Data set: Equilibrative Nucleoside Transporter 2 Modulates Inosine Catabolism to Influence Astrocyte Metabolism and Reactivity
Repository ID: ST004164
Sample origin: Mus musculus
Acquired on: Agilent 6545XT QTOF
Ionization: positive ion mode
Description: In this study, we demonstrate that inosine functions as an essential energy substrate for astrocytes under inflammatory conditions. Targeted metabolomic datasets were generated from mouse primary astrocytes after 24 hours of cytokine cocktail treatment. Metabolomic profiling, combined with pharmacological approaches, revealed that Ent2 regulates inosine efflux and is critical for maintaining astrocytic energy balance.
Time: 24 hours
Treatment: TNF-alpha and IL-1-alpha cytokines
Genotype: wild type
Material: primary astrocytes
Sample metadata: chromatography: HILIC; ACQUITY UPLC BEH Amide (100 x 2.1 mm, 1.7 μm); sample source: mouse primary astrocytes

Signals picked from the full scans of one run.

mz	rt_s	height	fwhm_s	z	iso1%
413.265	159	3.5e2	6	-	-
178.086	160	9.5e2	9	-	-
126.066	160	6.8e2	8	-	-
228.090	160	3.4e2	3	-	-
169.132	160	3.0e2	12	-	-
98.070	160	2.6e2	2	-	-
130.086	161	6.3e2	15	-	-
152.070	161	5.6e2	22	-	-
116.016	161	9.9e2	3	-	-
143.117	161	6.9e2	8	-	-
144.927	161	5.5e2	11	-	-
81.045	161	5.5e2	6	-	-
99.055	161	4.5e2	3	-	-
243.042	161	3.7e2	4	-	-
123.055	162	9.4e2	7	-	-
140.069	162	5.6e2	11	-	-
250.986	162	4.0e2	11	-	-
251.982	162	4.7e2	42	-	-
139.094	163	3.9e2	3	-	-
155.117	163	3.5e2	5	-	-
103.955	163	8.5e2	19	-	-
294.999	163	6.8e2	9	-	-
139.075	164	5.3e2	8	-	-
242.131	164	5.9e2	4	-	-
670.041	164	3.7e2	6	-	-
228.089	164	3.0e2	3	-	-
398.031	165	1.2e3	8	-	-
435.985	165	3.9e2	8	-	-
147.043	165	3.9e2	6	-	-
155.108	165	2.8e2	2	-	-
817.036	165	2.7e2	3	-	-
420.013	165	9.0e2	8	-	-
773.074	165	8.5e2	5	-	-
795.054	165	4.7e2	7	-	-
276.100	165	4.1e2	6	-	-
376.049	165	2.6e2	2	-	-
108.012	166	1.1e3	8	-	-
123.044	166	1.0e3	7	-	-
222.112	166	6.2e2	13	-	-
303.185	166	4.5e2	2	-	-
189.087	166	3.4e2	2	-	-
147.077	166	2.8e2	3	-	-
153.138	166	6.2e2	45	-	-
119.049	166	6.0e2	7	-	-
501.064	166	5.6e2	4	-	-
545.027	166	5.0e2	8	-	-
95.049	166	4.7e2	7	-	-
214.189	166	4.1e2	4	-	-
163.976	167	7.5e2	6	-	-
234.127	167	7.4e2	2	-	-
127.024	167	6.7e2	8	-	-
266.233	167	5.2e2	5	-	-
359.123	167	4.4e2	9	-	-
237.194	167	3.6e2	39	-	-
413.999	167	3.2e2	6	-	-
128.018	168	9.1e2	9	-	-
166.059	168	3.7e2	6	-	-
139.095	168	2.8e2	3	-	-
166.134	168	2.6e2	2	-	-
194.117	168	8.4e2	45	-	-
121.064	168	2.6e2	2	-	-
74.072	169	5.2e2	2	-	-
108.080	169	5.0e2	8	-	-
180.102	169	3.2e2	3	-	-
457.966	169	3.1e2	7	-	-
174.159	169	3.0e2	3	-	-
210.196	169	3.0e2	4	-	-
98.060	169	8.4e2	3	-	-
113.071	169	6.8e2	2	-	-
208.180	169	5.4e2	2	-	-
157.169	169	4.4e2	39	-	-
105.953	169	3.7e2	14	-	-
81.913	169	2.6e2	5	-	-
55.054	170	7.2e2	23	-	-
441.994	170	4.9e2	8	-	-
142.142	170	4.2e2	10	-	-
310.966	170	3.8e2	6	-	-
201.933	171	2.7e2	5	-	-
138.056	176	7.9e2	3	-	-
165.054	177	1.2e3	4	-	-
182.082	177	9.9e2	5	-	-
143.018	177	7.7e2	6	-	-
200.094	178	1.1e3	7	-	-
145.050	178	7.4e2	4	-	-
316.981	178	6.4e2	6	-	-
226.091	178	5.9e2	8	-	-
91.054	178	4.9e2	5	-	-
73.085	178	1.0e3	7	-	-
104.082	178	9.3e2	3	-	-
144.102	178	6.1e2	5	-	-
241.201	178	5.4e2	7	-	-
245.971	178	4.4e2	4	-	-
81.070	178	4.0e2	5	-	-
122.081	179	1.2e3	7	-	-
156.113	179	4.6e2	12	-	-
115.076	179	3.4e2	3	-	-
196.144	179	8.0e2	22	-	-
114.066	179	5.6e2	5	-	-
121.102	179	3.3e2	4	-	-
113.060	179	3.2e2	4	-	-
201.101	179	3.1e2	4	-	-
142.035	179	3.0e2	3	-	-
104.071	180	1.0e3	7	-	-
361.189	180	6.4e2	5	-	-
55.054	180	5.7e2	20	-	-
310.965	180	5.6e2	6	-	-
189.018	180	5.4e2	10	-	-
435.982	180	4.7e2	8	-	-
152.070	180	4.6e2	4	-	-
119.089	180	3.9e2	19	-	-
457.965	180	3.7e2	4	-	-
105.954	180	3.2e2	3	-	-
109.064	180	2.7e2	5	-	-
294.997	180	4.8e2	6	-	-
210.196	180	4.4e2	3	-	-
95.086	180	3.7e2	4	-	-
109.102	180	3.4e2	4	-	-
112.095	180	2.9e2	5	-	-
277.061	181	1.3e3	4	-	-
204.225	181	1.1e3	22	-	-
420.013	181	8.4e2	10	-	-
106.086	181	5.1e2	8	-	-
359.123	181	4.5e2	9	-	-
108.080	181	4.1e2	7	-	-
223.976	181	4.0e2	4	-	-
213.207	181	3.6e2	5	-	-
99.044	181	3.6e2	4	-	-
545.026	181	4.5e2	6	-	-
795.055	182	6.6e2	5	-	-
400.024	182	2.7e2	3	-	-
648.059	182	8.4e2	4	-	-
85.910	182	4.4e2	20	-	-
539.019	183	5.4e2	4	-	-
183.059	183	4.2e2	8	-	-
283.175	183	2.8e2	4	-	-
102.091	183	6.7e2	14	-	-
628.076	183	3.5e2	2	-	-
376.050	184	1.1e3	3	-	-
751.093	184	5.4e2	2	-	-
1023.101	184	5.2e2	2	-	-
288.983	184	1.0e3	8	-	-
413.997	184	9.8e2	6	-	-
273.014	184	7.2e2	4	-	-
163.970	185	1.3e3	14	-	-
670.040	185	5.0e2	6	-	-
186.087	185	7.9e2	8	-	-
129.102	185	7.2e2	9	-	-
131.117	186	1.1e3	7	-	-
123.055	186	1.0e3	11	-	-
316.981	186	6.1e2	3	-	-
310.965	186	5.0e2	3	-	-
112.076	186	1.0e3	8	-	-
245.971	186	4.0e2	3	-	-
248.149	187	5.9e2	9	-	-
229.994	187	2.4e2	3	-	-
98.060	187	6.9e2	13	-	-
93.057	187	6.7e2	8	-	-
125.025	187	5.7e2	11	-	-
78.034	187	5.5e2	7	-	-
84.996	187	5.1e2	12	-	-
140.126	187	4.9e2	20	-	-
100.075	188	5.3e2	14	-	-
169.133	188	2.5e2	4	-	-
90.091	188	1.3e3	6	-	-
217.229	188	3.3e2	15	-	-
110.071	189	9.9e2	12	-	-
79.042	189	5.0e2	5	-	-
93.070	189	4.8e2	20	-	-
304.168	189	3.3e2	3	-	-
102.969	189	2.7e2	2	-	-
82.065	189	1.3e3	22	-	-
142.142	189	7.5e2	21	-	-
157.169	189	6.3e2	12	-	-
202.100	189	5.1e2	4	-	-
142.035	189	3.9e2	5	-	-
229.155	189	3.8e2	19	-	-
330.231	189	3.4e2	9	-	-
148.097	189	2.9e2	3	-	-
204.132	190	5.2e2	6	-	-
101.008	190	8.1e2	12	-	-
140.002	190	4.1e2	11	-	-
79.054	190	4.0e2	6	-	-
147.169	191	1.4e3	13	-	-
113.115	191	7.4e2	14	-	-
222.112	191	6.1e2	20	-	-
210.196	191	4.7e2	13	-	-
99.044	191	4.6e2	9	-	-
147.076	191	4.5e2	7	-	-
83.999	191	4.4e2	11	-	-
122.096	191	4.1e2	6	-	-
184.180	191	3.9e2	8	-	-
80.050	191	3.2e2	6	-	-
229.229	191	2.9e2	13	-	-
225.131	191	6.0e2	20	-	-
77.038	191	4.6e2	12	-	-
180.978	191	3.9e2	9	-	-
91.054	191	3.7e2	13	-	-
189.086	191	3.6e2	4	-	-
211.069	192	1.3e3	5	-	-
158.092	192	9.4e2	7	-	-
143.154	192	9.1e2	21	-	-
99.978	192	4.0e2	3	-	-
101.071	192	3.5e2	3	-	-
153.091	192	2.7e2	4	-	-
194.101	192	1.3e3	7	-	-
335.105	192	1.2e3	3	-	-
109.076	192	1.0e3	7	-	-
194.117	192	1.0e3	13	-	-
75.091	192	5.4e2	20	-	-
261.174	192	4.8e2	19	-	-
108.080	192	4.2e2	10	-	-
109.101	192	4.1e2	6	-	-
104.993	192	3.4e2	7	-	-
99.081	193	1.3e3	12	-	-
113.071	193	1.2e3	7	-	-
83.911	193	1.1e3	23	-	-
123.081	193	9.0e2	11	-	-
262.981	193	6.5e2	8	-	-
81.070	193	5.1e2	11	-	-
101.060	193	4.3e2	10	-	-
126.102	193	4.3e2	6	-	-
97.065	193	8.6e2	10	-	-
158.996	193	8.0e2	12	-	-
202.179	193	6.4e2	21	-	-
125.071	193	5.2e2	20	-	-
127.074	193	3.6e2	8	-	-
83.060	194	1.4e3	20	-	-
103.955	194	1.2e3	12	-	-
187.108	194	8.7e2	4	-	-
223.976	194	5.5e2	11	-	-
236.148	194	5.2e2	6	-	-
128.070	194	4.7e2	8	-	-
247.003	194	3.5e2	5	-	-
399.346	194	3.5e2	6	-	-
251.981	194	2.6e2	4	-	-
125.107	194	1.4e3	22	-	-
122.081	194	1.2e3	8	-	-
241.154	194	9.9e2	22	-	-
103.086	194	7.1e2	9	-	-
201.102	194	4.8e2	7	-	-
95.086	194	4.4e2	12	-	-
105.954	195	4.7e2	12	-	-
139.051	195	4.3e2	8	-	-
149.024	195	3.9e2	9	-	-
109.064	195	3.6e2	6	-	-
172.181	195	8.4e2	22	-	-
114.066	195	5.6e2	11	-	-
167.107	195	4.4e2	17	-	-
121.102	195	3.9e2	12	-	-
96.080	196	1.2e3	21	-	-
246.107	196	9.9e2	5	-	-
268.090	196	8.2e2	3	-	-
229.082	196	3.7e2	3	-	-
320.163	196	3.5e2	3	-	-
214.154	196	1.2e3	4	-	-
169.097	196	6.9e2	4	-	-
200.139	196	4.1e2	2	-	-
76.076	196	3.2e2	2	-	-
153.138	197	6.1e2	21	-	-
186.197	197	2.3e2	4	-	-
95.060	197	8.1e2	3	-	-
213.207	197	3.6e2	12	-	-
316.784	198	1.3e3	2	-	-
191.982	199	8.8e2	2	-	-
180.872	199	8.5e2	3	-	-
414.761	199	7.7e2	2	-	-
332.816	199	5.7e2	2	-	-
706.693	199	1.3e3	2	1	42
528.769	199	1.0e3	2	-	-
610.712	199	7.8e2	2	-	-
722.724	199	7.3e2	2	-	-
316.919	199	6.8e2	4	-	-
430.792	199	5.4e2	2	-	-
388.860	199	3.5e2	3	-	-
472.803	200	1.4e3	4	-	-
806.664	200	1.4e3	2	-	-
804.669	200	1.2e3	3	-	-
904.641	200	1.2e3	2	-	-
624.748	200	1.0e3	2	-	-
292.880	200	7.4e2	3	-	-
488.834	200	7.2e2	4	-	-
626.745	200	6.2e2	2	-	-
854.656	200	4.3e2	2	-	-
194.905	200	3.3e2	2	-	-
584.812	200	1.3e3	3	-	-
1100.595	200	1.1e3	3	1	31
768.727	200	8.9e2	5	-	-
1002.617	200	8.2e2	2	-	-
670.753	200	8.1e2	5	-	-
785.701	200	7.3e2	3	-	-
1098.600	200	7.0e2	3	1	72
902.644	200	6.8e2	2	1	77
1000.622	200	6.5e2	2	1	78
786.699	200	6.2e2	2	-	-
586.810	200	5.6e2	4	-	-
883.677	200	5.2e2	2	-	-
736.712	200	4.7e2	2	-	-
834.689	200	4.7e2	3	1	74
952.633	200	4.4e2	2	-	-
784.701	200	4.2e2	2	-	-
1196.577	200	3.2e2	2	-	-
964.680	201	1.2e3	5	-	-
933.664	201	6.2e2	3	-	-
814.720	201	5.6e2	3	-	-
932.664	201	5.6e2	4	-	-
572.777	201	5.4e2	5	-	-
1198.572	201	4.8e2	2	-	-
981.653	201	4.6e2	4	1	95
238.913	201	8.7e2	18	-	-
866.706	201	6.7e2	6	-	-
913.697	201	5.2e2	5	-	-
911.700	201	4.1e2	3	-	-
813.722	201	4.0e2	2	-	-
1156.641	202	1.4e3	8	1	39
1256.614	202	5.6e2	9	-	-
1254.617	202	4.3e2	9	-	-
1010.675	202	4.2e2	5	1	84
1258.611	202	3.0e2	4	-	-
963.686	202	7.4e2	6	-	-
912.699	202	5.3e2	6	-	-
923.753	203	6.0e2	22	-	-
1452.568	203	2.9e2	4	-	-
1109.650	203	2.8e2	4	-	-
434.867	203	4.7e2	22	-	-
1137.672	203	3.3e2	5	-	-
1354.591	203	2.5e2	4	-	-
728.796	204	1.1e3	18	-	-
140.937	204	4.2e2	17	-	-
1116.705	204	1.3e3	21	1	52
924.750	204	1.1e3	21	-	-
632.818	204	3.5e2	11	-	-
1088.683	204	2.9e2	3	-	-
826.773	205	1.1e3	21	-	-
1217.680	205	3.8e2	19	1	104
139.941	205	3.6e2	8	-	-
1186.662	205	2.6e2	2	1	108
1022.725	205	6.8e2	22	-	-
1314.656	205	3.1e2	14	-	-
1138.670	205	2.6e2	5	-	-
1214.681	207	6.6e2	21	-	-
1166.692	208	4.1e2	18	-	-
1412.631	211	3.9e2	15	-	-
1215.682	214	4.6e2	19	-	-
1167.692	214	4.2e2	18	-	-
1216.680	217	8.1e2	20	-	-
570.780	219	2.5e2	2	-	-
808.800	224	9.6e2	6	-	-
1002.755	225	7.6e2	6	-	-
709.829	225	2.8e2	3	-	-
1004.754	226	6.7e2	5	-	-
1100.730	226	4.8e2	5	-	-
614.846	226	3.4e2	5	-	-
1198.708	226	3.1e2	3	-	-
516.869	226	2.5e2	3	-	-
1102.730	226	4.3e2	5	-	-
1200.706	226	3.0e2	4	-	-
906.777	227	7.5e2	5	-	-
807.804	227	3.4e2	4	-	-
904.778	227	1.2e3	6	-	-
710.824	227	9.3e2	6	-	-
416.894	228	1.1e3	5	-	-
888.805	228	8.8e2	4	-	-
986.781	228	6.8e2	4	-	-
988.778	228	5.5e2	4	-	-
890.803	228	5.1e2	3	-	-
596.874	228	1.4e3	2	-	-
220.941	228	1.2e3	2	-	-
1038.969	230	8.5e2	2	-	-
1120.972	230	6.3e2	4	-	-
933.005	231	4.7e2	2	-	-
974.007	231	4.4e2	2	-	-
1089.025	232	1.3e3	3	-	-
1171.027	232	1.1e3	3	-	-
1253.031	232	3.7e2	2	-	-
892.005	232	3.6e2	2	-	-
1104.997	232	1.2e3	4	-	-
1187.001	232	7.0e2	4	-	-
1030.982	232	4.0e2	3	-	-
620.970	233	1.3e3	2	-	-
948.980	233	1.2e3	3	-	-
866.977	233	9.0e2	2	-	-
1112.984	233	3.5e2	3	-	-
956.967	233	1.4e3	2	-	-
898.926	233	1.1e3	2	-	-
964.954	233	1.0e3	2	-	-
882.951	233	1.0e3	2	-	-
890.938	233	9.7e2	2	-	-
972.941	233	9.6e2	2	-	-
374.962	233	6.8e2	3	-	-
712.958	233	3.8e2	2	-	-
808.935	234	1.4e3	3	-	-
652.917	234	1.3e3	3	-	-
816.922	234	1.1e3	2	-	-
676.878	234	8.7e2	3	-	-
914.898	234	7.9e2	2	-	-
824.909	234	7.5e2	2	-	-
832.896	234	6.7e2	2	-	-
922.885	234	6.0e2	2	-	-
906.911	234	5.7e2	2	-	-
930.872	234	5.5e2	2	-	-
